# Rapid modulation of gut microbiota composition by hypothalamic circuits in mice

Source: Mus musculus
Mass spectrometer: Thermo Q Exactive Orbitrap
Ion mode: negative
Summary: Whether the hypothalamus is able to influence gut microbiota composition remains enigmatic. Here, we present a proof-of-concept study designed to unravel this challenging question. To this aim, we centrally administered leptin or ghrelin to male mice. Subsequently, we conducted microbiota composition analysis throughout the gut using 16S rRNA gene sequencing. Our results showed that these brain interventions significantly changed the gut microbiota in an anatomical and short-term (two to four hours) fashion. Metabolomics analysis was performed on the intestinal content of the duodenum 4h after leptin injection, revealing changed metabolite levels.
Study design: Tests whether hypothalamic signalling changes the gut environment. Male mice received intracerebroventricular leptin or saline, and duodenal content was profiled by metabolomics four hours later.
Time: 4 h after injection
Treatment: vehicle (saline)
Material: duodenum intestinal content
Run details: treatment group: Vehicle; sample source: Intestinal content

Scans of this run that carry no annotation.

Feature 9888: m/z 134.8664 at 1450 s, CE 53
# > 25 %
92.0262 134.8665 65.0146 89.0252
# 5–25 %
66.0098 126.9048 58.9246

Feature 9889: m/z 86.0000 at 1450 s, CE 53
# > 25 %
86.0005 57.9259
# 5–25 %
54.1046

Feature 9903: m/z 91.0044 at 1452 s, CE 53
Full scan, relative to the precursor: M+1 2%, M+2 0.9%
# > 25 %
86.9904 88.7502 51.7560

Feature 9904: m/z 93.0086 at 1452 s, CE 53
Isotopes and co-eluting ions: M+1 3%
# > 25 %
85.4541 54.4445 51.8255 60.9230 55.4240 50.2231

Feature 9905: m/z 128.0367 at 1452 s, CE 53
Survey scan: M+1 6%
# > 25 %
128.0366
# 5–25 %
91.9906 122.6193 124.6924

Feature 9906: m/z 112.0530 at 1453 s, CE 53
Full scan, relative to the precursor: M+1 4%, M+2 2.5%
# > 25 %
112.0532
# 5–25 %
91.9913 108.5517 78.4721 64.7742
# ≤ 5 %
92.9863

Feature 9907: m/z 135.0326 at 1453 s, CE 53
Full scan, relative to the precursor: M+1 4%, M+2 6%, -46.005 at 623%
# > 25 %
92.0262 135.0327 65.0145
# 5–25 %
89.0252 66.0098 97.0278 71.9515 107.9019

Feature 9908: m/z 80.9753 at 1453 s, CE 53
# > 25 %
76.4911 61.0293 54.1737 58.6498 56.6937

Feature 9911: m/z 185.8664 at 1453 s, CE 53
# > 25 %
61.9885 139.8743 157.8844
# 5–25 %
91.9899

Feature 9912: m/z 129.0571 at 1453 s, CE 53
# > 25 %
84.9437 50.9763 68.9039 93.8903

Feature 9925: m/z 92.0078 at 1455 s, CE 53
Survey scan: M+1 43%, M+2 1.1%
# > 25 %
86.3738 79.3738 78.5867 60.8910 60.6024 71.9290 55.3006 67.0946

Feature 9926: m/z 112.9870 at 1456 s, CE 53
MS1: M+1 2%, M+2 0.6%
# > 25 %
68.9958
# ≤ 5 %
112.9869 91.9889 54.9851

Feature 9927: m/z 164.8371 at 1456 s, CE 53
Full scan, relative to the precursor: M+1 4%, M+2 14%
# > 25 %
164.8372
# 5–25 %
91.9901 78.9594 138.1789 85.0914

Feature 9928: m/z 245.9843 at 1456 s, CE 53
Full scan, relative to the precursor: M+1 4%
# > 25 %
61.9883
# ≤ 5 %
91.9926 162.3520 143.2472 94.1671

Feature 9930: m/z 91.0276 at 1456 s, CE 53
# > 25 %
58.9234

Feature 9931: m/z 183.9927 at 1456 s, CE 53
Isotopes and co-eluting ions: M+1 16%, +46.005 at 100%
# > 25 %
68.9959 69.9994 113.9906
# 5–25 %
57.9758 51.0173

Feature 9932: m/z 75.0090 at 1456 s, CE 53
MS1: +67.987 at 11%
# > 25 %
75.0090
# 5–25 %
65.2608

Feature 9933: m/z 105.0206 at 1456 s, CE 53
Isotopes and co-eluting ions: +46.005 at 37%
# > 25 %
59.0137
# 5–25 %
105.0207 54.0085 75.9451

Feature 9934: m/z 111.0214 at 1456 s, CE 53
# > 25 %
111.0216 72.4190

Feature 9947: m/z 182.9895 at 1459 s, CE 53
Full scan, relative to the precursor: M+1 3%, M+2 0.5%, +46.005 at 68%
# > 25 %
68.9958
# 5–25 %
112.9870

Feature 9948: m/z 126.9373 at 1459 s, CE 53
# > 25 %
82.9465
# 5–25 %
104.2789 102.2293 85.3929 71.0318 91.5820 56.7147 81.2745 65.9539 61.3353 59.4356

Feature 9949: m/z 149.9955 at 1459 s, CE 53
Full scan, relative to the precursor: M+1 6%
# > 25 %
115.6311 92.6777 139.3660 67.3212 104.6431 81.6601 78.6371 56.2845 54.1882

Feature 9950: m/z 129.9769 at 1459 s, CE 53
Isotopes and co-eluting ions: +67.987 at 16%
# > 25 %
61.9883
# ≤ 5 %
88.0414 91.9914 66.9009 98.0361 88.0644 110.9242 74.0869

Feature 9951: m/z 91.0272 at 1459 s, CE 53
# > 25 %
51.0360 55.2069 89.2687 53.9483

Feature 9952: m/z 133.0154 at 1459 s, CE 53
# > 25 %
68.9959 91.9901 115.0051 130.0640 97.0463 94.0484

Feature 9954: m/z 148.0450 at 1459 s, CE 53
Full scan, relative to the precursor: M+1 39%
# > 25 %
61.9151 64.6129 62.9853 129.4174 50.7837 55.1429 68.7820

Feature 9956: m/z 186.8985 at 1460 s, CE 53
# > 25 %
61.9883 122.8956
# 5–25 %
103.1013 96.0880 134.0528 91.9932 68.0887 55.0718 63.9249

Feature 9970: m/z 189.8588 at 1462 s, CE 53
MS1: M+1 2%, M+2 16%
# > 25 %
61.9884 143.8665 161.8772
# 5–25 %
189.8589
# ≤ 5 %
91.9920 63.9926 120.8594 95.9758

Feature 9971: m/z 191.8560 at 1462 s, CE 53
# > 25 %
61.9883 145.8635 163.8743
# 5–25 %
144.9709 191.8578 115.8797 91.9881
# ≤ 5 %
54.9059

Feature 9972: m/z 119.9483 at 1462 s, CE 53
# > 25 %
61.9883
# 5–25 %
91.9889
# ≤ 5 %
55.9338 54.9820

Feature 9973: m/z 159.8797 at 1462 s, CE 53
# > 25 %
141.8690 61.9884 159.8801
# 5–25 %
157.8246 70.0708 53.9128 70.9693 62.9775

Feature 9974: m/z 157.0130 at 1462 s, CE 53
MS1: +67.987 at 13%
# > 25 %
89.0253 152.7966 94.6572 74.2936

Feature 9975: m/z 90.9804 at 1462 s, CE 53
# > 25 %
68.3427 65.3658 73.7897 64.6407 75.0952

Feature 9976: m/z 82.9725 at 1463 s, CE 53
# > 25 %
54.5037

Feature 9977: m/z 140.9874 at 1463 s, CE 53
# > 25 %
91.9914 136.7834 77.1993

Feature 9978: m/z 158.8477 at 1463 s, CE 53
# > 25 %
158.8479 105.0148 80.8834 108.1266

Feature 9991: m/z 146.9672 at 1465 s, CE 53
# > 25 %
61.9883

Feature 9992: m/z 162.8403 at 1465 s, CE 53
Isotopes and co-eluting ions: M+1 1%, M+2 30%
# > 25 %
162.8405
# 5–25 %
61.9884
# ≤ 5 %
139.9852 128.8623 56.0773

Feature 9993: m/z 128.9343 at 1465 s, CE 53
# > 25 %
84.9437 91.9916
# 5–25 %
92.0528 56.8920

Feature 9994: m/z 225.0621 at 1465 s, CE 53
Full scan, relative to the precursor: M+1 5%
# > 25 %
61.9885 104.9294 79.5225 215.7364
# 5–25 %
67.4661 70.4628

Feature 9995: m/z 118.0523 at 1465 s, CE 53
# > 25 %
74.0251 72.0094 91.9913 61.5132 110.2435 66.8560 54.7350 65.7308 85.7719

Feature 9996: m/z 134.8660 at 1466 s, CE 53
# > 25 %
92.0262 134.8670
# 5–25 %
65.0146 89.0251 66.0098 93.1114 55.0533

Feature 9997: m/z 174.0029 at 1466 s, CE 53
# > 25 %
61.9883
# 5–25 %
91.9909 86.5238 135.0433 129.5535 76.1579 76.7774 58.7847

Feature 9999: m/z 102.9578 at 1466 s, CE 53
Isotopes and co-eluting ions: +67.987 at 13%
# > 25 %
91.9908 82.0803 50.7880

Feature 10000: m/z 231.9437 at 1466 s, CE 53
# > 25 %
61.9884
# 5–25 %
91.9900 99.9269 187.4687 59.5285 213.5088 105.6640 113.5245 54.5900

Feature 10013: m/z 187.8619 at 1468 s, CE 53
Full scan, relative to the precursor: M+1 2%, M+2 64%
# > 25 %
61.9884 141.8694 159.8800
# ≤ 5 %
187.8624

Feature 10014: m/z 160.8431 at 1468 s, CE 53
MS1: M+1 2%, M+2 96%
# > 25 %
160.8435
# 5–25 %
91.9886 91.9937
# ≤ 5 %
154.8216 150.1000

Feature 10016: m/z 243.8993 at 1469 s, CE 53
# > 25 %
61.9883
# ≤ 5 %
243.8997 89.9264 111.8405

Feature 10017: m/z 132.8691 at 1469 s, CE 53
# > 25 %
132.8693 68.9959 91.9925
# 5–25 %
93.4609 103.3286 62.3146 60.7255

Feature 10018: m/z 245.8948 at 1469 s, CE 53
# > 25 %
61.9883
# ≤ 5 %
173.3892 134.0090 61.1485 101.7983 165.7105 52.3202

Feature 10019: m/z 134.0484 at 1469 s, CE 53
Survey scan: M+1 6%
# > 25 %
134.0489 107.0376
# 5–25 %
102.0248 85.0570 81.9184 102.0796 79.9215

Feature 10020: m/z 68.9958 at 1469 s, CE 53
# > 25 %
65.3078 51.4064 60.0830 51.2311

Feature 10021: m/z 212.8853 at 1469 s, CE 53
# > 25 %
120.9003 61.9884
# 5–25 %
91.9914 82.9881 96.8623 63.9102 51.9079

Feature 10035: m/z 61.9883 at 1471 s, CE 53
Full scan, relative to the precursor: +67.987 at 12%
# > 25 %
61.9884

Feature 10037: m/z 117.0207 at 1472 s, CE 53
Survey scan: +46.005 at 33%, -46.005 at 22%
# > 25 %
73.0297
# 5–25 %
99.9268 91.9907

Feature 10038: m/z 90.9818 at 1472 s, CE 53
# > 25 %
69.1803 53.6758 56.4530 61.1569 73.0609

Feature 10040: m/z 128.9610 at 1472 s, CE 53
# > 25 %
84.9436
# 5–25 %
53.3793 79.8246 54.2199

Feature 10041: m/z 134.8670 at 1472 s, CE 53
# > 25 %
92.0261 134.8666 65.0144 89.0252
# 5–25 %
66.0098 91.9887 91.9938 91.1193 91.1096 126.0519 92.9684 56.0513 81.0087 82.9456

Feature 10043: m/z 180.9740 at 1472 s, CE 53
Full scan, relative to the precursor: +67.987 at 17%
# > 25 %
92.0269 69.5596 79.9424 91.9931 62.5159

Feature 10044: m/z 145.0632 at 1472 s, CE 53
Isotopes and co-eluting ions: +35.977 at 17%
# > 25 %
91.9923 138.1368 117.0913 62.9243

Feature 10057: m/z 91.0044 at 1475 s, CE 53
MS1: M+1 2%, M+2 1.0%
# > 25 %
68.6199 69.6282 82.9491 56.7052 50.2562 58.5319

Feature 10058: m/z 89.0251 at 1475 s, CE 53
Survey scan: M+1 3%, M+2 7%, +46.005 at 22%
# > 25 %
89.0251
# ≤ 5 %
61.0176 80.8018 68.3210 57.1574

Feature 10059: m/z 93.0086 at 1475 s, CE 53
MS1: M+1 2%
# > 25 %
65.0149 84.5238 69.1833 66.3126
